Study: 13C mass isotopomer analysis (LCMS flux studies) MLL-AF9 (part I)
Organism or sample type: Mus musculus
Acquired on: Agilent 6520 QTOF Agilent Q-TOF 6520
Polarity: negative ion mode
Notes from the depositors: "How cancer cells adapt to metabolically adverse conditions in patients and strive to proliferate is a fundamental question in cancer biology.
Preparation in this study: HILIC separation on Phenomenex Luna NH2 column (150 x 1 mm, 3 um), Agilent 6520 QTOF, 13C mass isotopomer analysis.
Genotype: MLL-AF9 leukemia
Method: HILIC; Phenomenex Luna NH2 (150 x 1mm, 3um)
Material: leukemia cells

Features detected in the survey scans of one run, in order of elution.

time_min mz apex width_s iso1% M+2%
2.28 1090.252 2.5e3 8 101 83
2.28 698.612 2.3e3 18 - -
2.28 1089.246 2.2e3 10 - -
2.28 749.591 2.1e3 14 - -
2.28 452.166 1.7e3 6 - -
2.28 590.490 1.5e3 13 - -
2.28 645.135 1.5e3 5 - -
2.28 798.563 1.4e3 5 - -
2.29 322.078 5.5e3 6 - -
2.29 616.555 4.2e3 12 - -
2.29 695.179 4.1e3 8 54 55
2.29 425.305 3.8e3 35 - -
2.29 383.066 3.7e3 8 - -
2.29 469.119 2.7e3 11 - -
2.29 385.066 2.7e3 6 - -
2.29 455.063 2.5e3 8 - -
2.29 422.795 2.4e3 17 - -
2.29 426.790 2.3e3 13 - -
2.29 713.598 2.3e3 20 - -
2.29 577.130 1.9e3 8 - -
2.29 471.114 1.9e3 8 - -
2.29 386.831 1.8e3 10 - -
2.29 455.323 1.8e3 15 - -
2.29 830.568 1.5e3 6 - -
2.29 676.592 1.4e3 6 - -
2.29 1163.267 1.4e3 12 - -
2.29 433.141 1.4e3 25 - -
2.29 619.496 1.3e3 11 - -
2.31 359.118 6.0e3 12 31 -
2.31 345.119 4.4e3 8 36 -
2.31 593.138 2.7e3 7 - -
2.31 249.160 2.3e3 7 - -
2.31 594.134 2.1e3 4 - -
2.31 221.153 2.1e3 6 - -
2.31 134.893 1.4e3 14 - -
2.31 719.217 1.3e3 12 - -
2.33 345.066 5.9e3 4 - -
2.33 713.187 4.5e3 7 62 71
2.33 401.052 4.5e3 4 - -
2.33 659.200 4.1e3 4 - -
